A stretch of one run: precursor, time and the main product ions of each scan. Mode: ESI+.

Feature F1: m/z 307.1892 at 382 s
(99.0431, 11)
(109.1001, 10)
(151.0745, 63)
(189.1263, 19)
(205.1210, 11)
(207.1369, 44)
(229.1211, 10)
(231.1367, 14)
(233.1158, 14)
(243.1370, 11)
(247.1301, 15)
(249.1471, 17)
(251.1245, 10)
(261.1452, 14)
(271.1679, 16)
(289.1416, 23)
(289.1776, 43)
(307.1907, 100)

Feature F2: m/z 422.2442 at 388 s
(256.2455, 2)
(354.2427, 6)
(390.2170, 100)
(422.2437, 24)

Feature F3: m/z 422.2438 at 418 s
(146.0914, 4)
(354.2399, 4)
(390.2166, 100)
(391.2199, 12)
(422.2413, 17)

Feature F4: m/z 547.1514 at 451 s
(109.1003, 3)
(119.0848, 3)
(123.1160, 3)
(145.1011, 3)
(147.1150, 3)
(153.0900, 3)
(161.0952, 3)
(183.0622, 5)
(203.1027, 14)
(247.1286, 3)
(259.1643, 12)
(357.2395, 6)
(373.2326, 11)
(401.2273, 23)
(419.2377, 100)
(501.1877, 4)
(521.2060, 3)
(527.9969, 2)

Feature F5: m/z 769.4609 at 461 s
(74.0986, 3)
(136.9511, 4)
(405.6786, 4)
(651.5559, 4)
(709.4399, 18)
(710.4303, 12)
(751.4469, 6)
(752.4363, 9)
(769.4588, 100)

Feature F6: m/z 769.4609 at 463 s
(81.0240, 1)
(99.0797, 1)
(151.1729, 1)
(188.8954, 1)
(200.2354, 6)
(214.8740, 1)
(320.0029, 1)
(421.1466, 1)
(421.1928, 1)
(485.6892, 1)
(673.4092, 2)
(691.4274, 13)
(692.4315, 5)
(709.4370, 46)
(710.4403, 22)
(751.4478, 4)
(752.4502, 3)
(769.4578, 100)

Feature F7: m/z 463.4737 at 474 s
(92.8746, 2)
(173.9170, 2)
(213.2177, 2)
(214.2514, 100)
(225.8184, 2)
(259.1687, 2)
(263.1585, 1)
(316.3429, 2)
(395.4242, 2)
(445.2209, 4)

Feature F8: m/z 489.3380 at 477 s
(95.0853, 1)
(107.0851, 1)
(109.1007, 1)
(121.1010, 1)
(123.1166, 1)
(133.1012, 1)
(135.0802, 1)
(137.0593, 1)
(147.1168, 1)
(149.0961, 1)
(159.1170, 1)
(163.1119, 1)
(173.1326, 1)
(217.1227, 1)
(269.1539, 1)
(361.1979, 1)
(479.9967, 1)
(489.3356, 100)

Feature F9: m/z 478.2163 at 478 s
(112.1113, 100)
(238.2153, 9)
(332.2928, 5)
(350.3033, 50)
(478.2147, 13)

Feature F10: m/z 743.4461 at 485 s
(196.7857, 1)
(210.2095, 1)
(212.1625, 2)
(322.0584, 1)
(390.2626, 1)
(395.7268, 1)
(403.2515, 1)
(420.6814, 1)
(421.2636, 1)
(498.4489, 1)
(506.3265, 1)
(589.4194, 1)
(599.2593, 1)
(707.4182, 5)
(711.4078, 2)
(725.4324, 10)
(726.4451, 3)
(743.4438, 100)

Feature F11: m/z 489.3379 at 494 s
(95.0853, 5)
(109.1006, 8)
(119.0852, 5)
(121.1008, 7)
(123.1165, 6)
(131.0850, 5)
(133.1009, 6)
(135.0799, 6)
(137.0956, 5)
(147.1161, 5)
(149.1315, 6)
(159.1158, 6)
(165.0903, 5)
(191.1060, 6)
(361.1942, 9)
(417.2425, 6)
(479.9934, 6)
(489.3430, 100)

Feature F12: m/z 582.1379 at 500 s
(89.0592, 2)
(156.1003, 3)
(312.2161, 4)
(320.1817, 3)
(330.1657, 2)
(343.0899, 2)
(402.1860, 2)
(456.1709, 4)
(472.3714, 1)
(474.2057, 11)
(476.1627, 2)
(492.1726, 3)
(510.1831, 45)
(528.1500, 2)
(546.1598, 100)
(546.4074, 5)
(564.4214, 7)
(582.1364, 17)

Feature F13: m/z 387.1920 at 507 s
(83.0484, 3)
(95.0848, 2)
(101.0590, 3)
(109.1008, 2)
(121.1005, 2)
(135.1162, 2)
(175.0143, 15)
(175.1117, 2)
(231.0766, 9)
(261.0711, 5)
(275.0663, 11)
(323.1997, 2)
(331.1284, 100)
(341.2089, 2)
(341.2455, 2)
(351.2311, 2)
(369.2045, 4)
(369.2474, 2)

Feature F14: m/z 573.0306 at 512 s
(98.9833, 3)
(124.9988, 86)
(143.0093, 4)
(169.0248, 100)
(174.9911, 2)
(201.0062, 5)
(203.0034, 2)
(245.0323, 13)
(247.0290, 4)
(248.9906, 1)
(267.0011, 32)
(343.0084, 15)
(345.0060, 6)
(419.0179, 2)
(421.0116, 2)
(445.2517, 2)

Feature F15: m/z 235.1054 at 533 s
(111.0528, 21)
(151.0381, 53)
(152.0413, 3)
(235.1048, 100)

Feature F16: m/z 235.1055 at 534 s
(111.0528, 17)
(151.0381, 45)
(152.0412, 1)
(235.1048, 100)

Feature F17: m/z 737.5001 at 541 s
(104.1067, 1)
(737.4971, 100)

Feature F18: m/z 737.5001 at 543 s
(737.4964, 100)

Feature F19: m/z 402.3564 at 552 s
(283.2613, 100)
(402.3550, 17)

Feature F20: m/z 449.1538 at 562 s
(95.0847, 3)
(109.1002, 2)
(121.1000, 2)
(145.0998, 2)
(155.0089, 2)
(211.0350, 5)
(257.0617, 2)
(271.0768, 2)
(365.0825, 2)
(383.0955, 4)
(385.1084, 3)
(403.1203, 22)
(408.1250, 11)
(421.1315, 57)
(426.1367, 100)
(431.2546, 2)
(444.1473, 53)
(449.1505, 12)

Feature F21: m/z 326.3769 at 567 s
(104.0700, 1)
(326.3766, 100)

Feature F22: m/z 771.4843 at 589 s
(771.4811, 100)
(771.6036, 4)
(771.6559, 3)

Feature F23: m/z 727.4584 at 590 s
(727.4547, 100)

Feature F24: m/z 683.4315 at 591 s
(683.4289, 100)

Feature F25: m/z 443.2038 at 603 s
(142.9377, 4)
(323.2524, 1)
(363.2460, 1)
(385.2908, 1)
(443.2036, 100)

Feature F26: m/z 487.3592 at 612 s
(367.2801, 1)
(487.3574, 100)

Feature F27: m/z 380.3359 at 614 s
(63.0229, 33)
(85.0598, 36)
(98.1230, 41)
(116.0572, 44)
(119.0926, 39)
(146.0236, 44)
(189.0258, 39)
(199.0615, 36)
(225.7714, 42)
(343.1642, 37)
(362.2500, 47)
(380.3308, 100)

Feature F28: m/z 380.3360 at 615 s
(62.0422, 36)
(63.0749, 38)
(76.0761, 33)
(83.0632, 33)
(90.0225, 35)
(95.0847, 59)
(130.1382, 34)
(194.8234, 43)
(289.1406, 39)
(320.9753, 58)
(324.8904, 43)
(362.0424, 40)
(362.2475, 40)
(380.3307, 100)

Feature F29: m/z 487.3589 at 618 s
(487.2296, 17)
(487.3579, 100)

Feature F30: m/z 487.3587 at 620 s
(367.2798, 1)
(487.3575, 100)

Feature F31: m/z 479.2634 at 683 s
(191.0351, 5)
(217.0511, 2)
(246.0895, 2)
(260.1053, 8)
(261.1130, 6)
(273.1127, 2)
(274.1208, 14)
(275.1285, 6)
(288.1363, 4)
(297.0079, 2)
(315.1611, 3)
(316.1674, 5)
(395.1174, 2)
(399.3054, 100)
(438.1547, 2)
(451.1627, 10)
(456.1680, 10)
(474.1786, 26)

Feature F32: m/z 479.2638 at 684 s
(191.0356, 4)
(246.0903, 3)
(260.1057, 9)
(261.1135, 8)
(274.1212, 15)
(275.1289, 6)
(288.1368, 4)
(297.0077, 2)
(315.1612, 2)
(316.1680, 6)
(339.0534, 2)
(341.0707, 2)
(355.0840, 2)
(395.1161, 2)
(399.3060, 100)
(451.1631, 10)
(456.1688, 11)
(474.1793, 24)

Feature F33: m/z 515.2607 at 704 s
(142.9376, 1)
(395.3101, 3)
(396.3146, 1)
(515.2587, 100)

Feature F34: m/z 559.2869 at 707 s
(439.3372, 3)
(440.3395, 1)
(479.3293, 1)
(559.2856, 100)

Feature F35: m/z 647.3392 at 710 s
(527.3882, 4)
(528.3912, 1)
(647.3370, 100)

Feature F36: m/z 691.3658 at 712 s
(571.4136, 3)
(572.4179, 1)
(691.3628, 100)

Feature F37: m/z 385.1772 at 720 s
(384.3150, 6)
(385.1763, 100)
(385.2885, 13)

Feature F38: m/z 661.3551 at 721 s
(104.9576, 8)
(128.0305, 12)
(146.9797, 10)
(163.0734, 5)
(235.0317, 14)
(311.2531, 9)
(334.2310, 11)
(353.3154, 5)
(355.2796, 100)
(391.2177, 12)
(399.3045, 12)
(421.2635, 68)
(435.2448, 26)
(456.3014, 6)
(479.2675, 9)
(489.3479, 12)
(541.4095, 23)
(574.4393, 45)

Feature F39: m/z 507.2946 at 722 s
(51.9015, 2)
(71.9700, 2)
(119.0536, 2)
(143.0096, 5)
(152.1356, 2)
(188.1986, 2)
(189.9898, 3)
(191.8126, 3)
(199.0567, 2)
(427.2830, 3)
(427.3361, 100)
(460.0413, 2)
(466.0868, 3)

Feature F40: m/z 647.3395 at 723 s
(91.0317, 1)
(138.8595, 1)
(155.1802, 1)
(166.1178, 1)
(296.2788, 1)
(324.7234, 1)
(409.1351, 1)
(443.7909, 1)
(465.0876, 1)
(505.4895, 1)
(527.3909, 4)
(545.6747, 1)
(549.0476, 1)
(569.9439, 1)
(647.3360, 100)

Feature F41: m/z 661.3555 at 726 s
(355.2798, 1)
(541.4036, 3)
(542.4065, 1)
(661.3524, 100)

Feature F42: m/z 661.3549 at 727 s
(355.2810, 1)
(541.4034, 3)
(542.4059, 1)
(581.4008, 1)
(661.3524, 100)

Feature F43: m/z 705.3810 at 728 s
(279.0575, 1)
(355.2793, 2)
(399.3040, 2)
(585.4306, 2)
(586.4329, 1)
(705.3777, 100)

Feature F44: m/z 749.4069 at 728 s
(104.1060, 1)
(279.0577, 2)
(283.2613, 4)
(323.0842, 3)
(355.2778, 1)
(385.1761, 9)
(386.1790, 9)
(387.1754, 5)
(388.1752, 1)
(399.3046, 2)
(400.3061, 1)
(435.2418, 1)
(443.3295, 2)
(473.3369, 1)
(479.2649, 1)
(629.4534, 2)
(630.4532, 1)
(749.4041, 100)

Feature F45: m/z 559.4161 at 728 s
(439.3369, 1)
(559.4137, 100)

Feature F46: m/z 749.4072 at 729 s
(104.1062, 3)
(235.0322, 1)
(279.0593, 4)
(323.0843, 5)
(337.2719, 1)
(355.2796, 3)
(385.1756, 26)
(386.1790, 25)
(387.1755, 11)
(388.1767, 2)
(399.3048, 7)
(403.1852, 1)
(435.2448, 2)
(443.3326, 4)
(473.3318, 1)
(479.2670, 2)
(629.4486, 3)
(749.4051, 100)

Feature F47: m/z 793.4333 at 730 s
(104.0667, 1)
(279.0584, 7)
(296.3138, 1)
(302.0580, 1)
(323.0842, 8)
(355.2775, 2)
(367.1108, 6)
(381.2938, 2)
(385.1782, 2)
(399.3060, 7)
(443.3307, 8)
(450.7206, 1)
(487.3574, 5)
(492.4832, 1)
(647.5737, 2)
(673.4721, 2)
(780.3187, 1)
(793.4286, 100)

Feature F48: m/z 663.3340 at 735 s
(66.9250, 1)
(83.0866, 1)
(85.8999, 1)
(91.1146, 1)
(115.9799, 1)
(116.0300, 1)
(152.0219, 1)
(172.0707, 1)
(200.8139, 1)
(373.8498, 1)
(439.1932, 1)
(495.2625, 8)
(543.3826, 4)
(544.3806, 1)
(551.3191, 2)
(604.6052, 1)
(663.3323, 100)

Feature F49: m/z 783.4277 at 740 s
(230.9926, 1)
(270.9837, 10)
(273.1781, 9)
(288.9939, 2)
(329.0246, 5)
(453.2775, 2)
(555.2164, 100)
(556.2199, 19)
(783.4225, 47)

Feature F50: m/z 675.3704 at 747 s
(555.4191, 3)
(556.4191, 1)
(675.3671, 100)

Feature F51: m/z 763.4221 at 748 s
(182.8307, 1)
(195.0014, 3)
(211.0927, 1)
(212.0964, 1)
(230.9915, 1)
(285.2403, 1)
(307.2228, 1)
(325.2321, 6)
(326.2357, 4)
(327.2396, 2)
(354.1014, 1)
(385.1725, 1)
(506.3449, 1)
(535.4294, 11)
(536.4330, 10)
(537.4352, 10)
(643.4687, 2)
(763.4181, 100)

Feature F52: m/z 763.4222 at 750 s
(68.8850, 1)
(195.0015, 9)
(211.0929, 2)
(231.9961, 2)
(285.2411, 3)
(325.2325, 20)
(326.2362, 7)
(327.2396, 5)
(385.1761, 2)
(401.1900, 2)
(418.9618, 1)
(535.3597, 2)
(535.4299, 27)
(536.4326, 13)
(537.4357, 30)
(553.2431, 2)
(643.4643, 2)
(763.4194, 100)

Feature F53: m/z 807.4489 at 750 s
(67.0687, 3)
(149.9908, 3)
(161.9649, 3)
(224.2834, 3)
(244.7507, 3)
(246.0275, 3)
(346.3737, 3)
(385.1707, 5)
(405.1364, 3)
(451.2457, 3)
(475.1003, 3)
(482.5125, 3)
(492.9069, 3)
(497.2944, 3)
(553.1964, 4)
(581.4036, 4)
(650.8591, 3)
(807.4428, 100)

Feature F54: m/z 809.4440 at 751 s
(185.0771, 2)
(270.9841, 18)
(273.1771, 7)
(288.9935, 4)
(299.1935, 8)
(329.0238, 9)
(466.8014, 2)
(473.3379, 2)
(494.6742, 1)
(555.2167, 100)
(556.2154, 5)
(568.1941, 1)
(581.2324, 55)
(582.2277, 5)
(590.0093, 2)
(668.0634, 1)
(742.4767, 1)
(809.4378, 82)

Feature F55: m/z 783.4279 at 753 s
(227.1990, 3)
(230.9913, 1)
(270.9842, 11)
(273.1785, 9)
(288.9948, 3)
(307.2213, 1)
(329.0259, 5)
(453.2751, 1)
(533.2278, 1)
(555.2170, 100)
(556.2202, 21)
(783.4240, 47)

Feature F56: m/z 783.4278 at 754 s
(227.1983, 2)
(230.9910, 1)
(270.9839, 9)
(273.1782, 10)
(274.1812, 1)
(288.9956, 2)
(329.0246, 4)
(453.2756, 1)
(555.2166, 100)
(555.3235, 3)
(556.2198, 20)
(783.4234, 47)

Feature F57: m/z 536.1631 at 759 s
(91.0563, 8)
(114.0726, 2)
(149.0436, 12)
(151.9576, 2)
(167.0541, 33)
(190.0704, 2)
(221.0832, 3)
(223.0623, 7)
(225.0414, 3)
(239.0932, 11)
(281.0486, 11)
(283.0285, 3)
(299.0596, 100)
(344.9737, 17)
(355.0661, 1)
(359.0257, 15)
(410.2013, 5)
(415.0344, 16)

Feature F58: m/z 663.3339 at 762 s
(57.0564, 10)
(62.9360, 10)
(94.0591, 10)
(100.1140, 12)
(104.1391, 11)
(114.0113, 10)
(216.9925, 10)
(243.2730, 10)
(283.2599, 23)
(284.2634, 18)
(284.9584, 10)
(379.9703, 10)
(409.6762, 10)
(439.1956, 25)
(495.2623, 100)
(543.3736, 24)
(551.3187, 33)
(607.3724, 16)

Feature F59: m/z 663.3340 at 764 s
(56.0063, 2)
(74.0153, 1)
(96.0450, 2)
(96.9413, 1)
(146.9828, 1)
(161.8163, 2)
(181.9736, 1)
(210.0807, 1)
(245.0596, 2)
(283.2617, 2)
(422.0510, 2)
(439.2007, 3)
(495.2615, 16)
(506.9096, 2)
(534.1627, 2)
(543.3835, 3)
(551.3221, 4)
(663.3260, 100)

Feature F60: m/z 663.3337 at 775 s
(118.9448, 2)
(319.2596, 2)
(359.6880, 2)
(439.1953, 4)
(495.2617, 20)
(498.0718, 2)
(543.3816, 3)
(551.3194, 9)
(663.3254, 100)

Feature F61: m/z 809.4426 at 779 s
(230.9911, 3)
(270.9842, 19)
(273.1786, 11)
(284.3095, 2)
(288.9648, 2)
(288.9954, 4)
(299.1938, 13)
(329.0273, 11)
(479.2871, 2)
(548.3640, 2)
(555.2170, 100)
(556.2182, 3)
(581.2325, 84)
(582.2299, 5)
(638.2870, 2)
(681.5034, 2)
(767.9561, 2)
(809.4386, 89)

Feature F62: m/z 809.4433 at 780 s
(84.8678, 2)
(201.2497, 2)
(211.2136, 2)
(270.9835, 21)
(273.1776, 12)
(288.9933, 3)
(299.1930, 14)
(323.0374, 2)
(329.0262, 12)
(479.2927, 3)
(555.2159, 100)
(556.2159, 7)
(581.2314, 85)
(582.2293, 6)
(598.4075, 2)
(650.7020, 2)
(751.5203, 5)
(809.4365, 91)

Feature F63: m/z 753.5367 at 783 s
(66.0393, 2)
(182.8391, 3)
(285.2398, 3)
(286.2453, 5)
(287.2469, 3)
(362.2619, 3)
(469.2732, 21)
(470.2768, 42)
(471.2798, 38)
(495.2882, 4)
(496.2925, 4)
(497.2965, 9)
(498.3099, 9)
(499.3089, 8)
(523.3170, 6)
(524.3233, 14)
(525.3231, 17)
(753.5318, 100)

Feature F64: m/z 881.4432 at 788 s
(230.9901, 3)
(270.9840, 27)
(271.9854, 2)
(288.9944, 5)
(321.1776, 14)
(322.1810, 2)
(323.0363, 2)
(323.1931, 16)
(324.1949, 2)
(329.0253, 17)
(355.2198, 2)
(501.2785, 3)
(503.2928, 2)
(603.2161, 100)
(604.2194, 27)
(605.2318, 72)
(606.2347, 18)
(881.4379, 63)

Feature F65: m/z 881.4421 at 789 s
(230.9928, 2)
(270.9838, 30)
(271.9873, 2)
(288.9948, 6)
(321.1776, 14)
(322.1825, 2)
(323.0406, 1)
(323.1931, 17)
(324.1970, 2)
(329.0257, 17)
(355.2223, 2)
(357.2393, 3)
(503.2903, 2)
(603.2161, 100)
(604.2195, 26)
(605.2314, 72)
(606.2348, 17)
(881.4388, 68)

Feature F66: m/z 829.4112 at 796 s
(152.0222, 1)
(198.9633, 1)
(270.9836, 11)
(273.1776, 3)
(288.9935, 1)
(319.1621, 14)
(329.0249, 15)
(453.2746, 1)
(555.2162, 100)
(555.2886, 3)
(601.1992, 12)
(664.3857, 1)
(762.7368, 1)
(829.4064, 27)

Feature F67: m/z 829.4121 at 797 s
(57.9491, 1)
(157.1969, 1)
(270.9836, 11)
(273.1781, 4)
(288.9948, 2)
(319.1624, 14)
(329.0251, 14)
(453.2769, 1)
(531.3661, 1)
(555.2167, 100)
(601.2014, 16)
(829.4075, 29)

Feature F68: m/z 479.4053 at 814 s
(50.9914, 3)
(66.9684, 2)
(69.9703, 4)
(81.0535, 3)
(203.9211, 3)
(327.1753, 3)
(349.1604, 8)
(424.8495, 3)
(437.1936, 3)
(452.1497, 3)
(479.4002, 100)

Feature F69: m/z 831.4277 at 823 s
(166.8806, 1)
(270.9841, 19)
(273.1778, 9)
(288.9955, 3)
(305.7057, 1)
(321.1785, 12)
(329.0261, 9)
(357.8356, 1)
(381.2821, 1)
(453.2798, 2)
(555.2170, 100)
(556.2209, 6)
(579.2135, 2)
(603.2166, 50)
(604.2205, 6)
(617.1769, 1)
(794.5048, 1)
(831.4227, 69)

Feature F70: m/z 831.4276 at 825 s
(230.9916, 2)
(270.9840, 21)
(271.9866, 1)
(273.1779, 8)
(288.9944, 4)
(299.0598, 2)
(321.1774, 12)
(322.1818, 2)
(329.0256, 10)
(355.0667, 2)
(355.2228, 1)
(453.2750, 2)
(501.2736, 2)
(555.2166, 100)
(556.2198, 22)
(603.2165, 57)
(604.2197, 15)
(831.4221, 64)

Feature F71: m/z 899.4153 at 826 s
(68.9443, 3)
(77.8988, 4)
(84.0572, 5)
(120.1130, 3)
(193.2218, 3)
(224.9694, 4)
(270.9846, 4)
(297.1276, 4)
(345.0219, 9)
(387.7997, 4)
(503.8598, 3)
(555.2170, 54)
(603.2153, 36)
(665.5863, 3)
(674.2128, 3)
(688.9421, 3)
(831.4244, 100)
(894.0064, 3)

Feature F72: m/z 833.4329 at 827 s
(270.9834, 14)
(271.9863, 7)
(272.9807, 8)
(273.1770, 8)
(274.1795, 4)
(321.1785, 11)
(322.1787, 7)
(329.0240, 10)
(330.0270, 6)
(331.0208, 6)
(397.8059, 4)
(555.2162, 18)
(556.2202, 41)
(557.2178, 73)
(603.2045, 8)
(604.2170, 27)
(605.2179, 57)
(833.4272, 100)

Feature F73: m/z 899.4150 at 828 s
(94.9830, 3)
(144.9581, 3)
(148.9251, 4)
(177.7896, 3)
(270.9848, 6)
(316.2139, 3)
(321.1783, 7)
(345.0199, 8)
(406.3072, 3)
(429.0589, 3)
(555.2177, 47)
(603.2164, 31)
(711.9574, 3)
(831.4240, 100)
(851.7767, 3)

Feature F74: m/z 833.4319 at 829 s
(270.9839, 12)
(271.9887, 6)
(272.9827, 6)
(273.1798, 6)
(321.1793, 8)
(322.1819, 7)
(323.1870, 4)
(329.0253, 5)
(331.0247, 3)
(555.2175, 21)
(556.2203, 41)
(557.2167, 68)
(565.6029, 3)
(603.2122, 5)
(604.2197, 24)
(605.2180, 60)
(662.1545, 3)
(833.4269, 100)

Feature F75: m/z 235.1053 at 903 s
(107.0845, 2)
(111.0528, 17)
(147.0791, 2)
(151.0379, 49)
(161.0585, 2)
(161.0949, 3)
(161.1309, 3)
(175.0744, 6)
(175.1105, 5)
(179.1053, 5)
(189.0900, 4)
(189.1264, 4)
(193.0842, 2)
(203.1045, 2)
(207.0994, 3)
(217.0837, 3)
(217.1205, 6)
(235.1044, 100)

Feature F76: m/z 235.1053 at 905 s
(111.0526, 17)
(147.0789, 2)
(147.1157, 2)
(151.0378, 48)
(161.0952, 3)
(161.1311, 2)
(175.0745, 3)
(175.1100, 4)
(179.1053, 5)
(189.0892, 5)
(189.1258, 3)
(193.0847, 3)
(193.1208, 3)
(207.1006, 4)
(207.1371, 2)
(217.0843, 5)
(217.1205, 6)
(235.1044, 100)

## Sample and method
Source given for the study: environmental samples
Mass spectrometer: LTQ Orbitrap Elite
This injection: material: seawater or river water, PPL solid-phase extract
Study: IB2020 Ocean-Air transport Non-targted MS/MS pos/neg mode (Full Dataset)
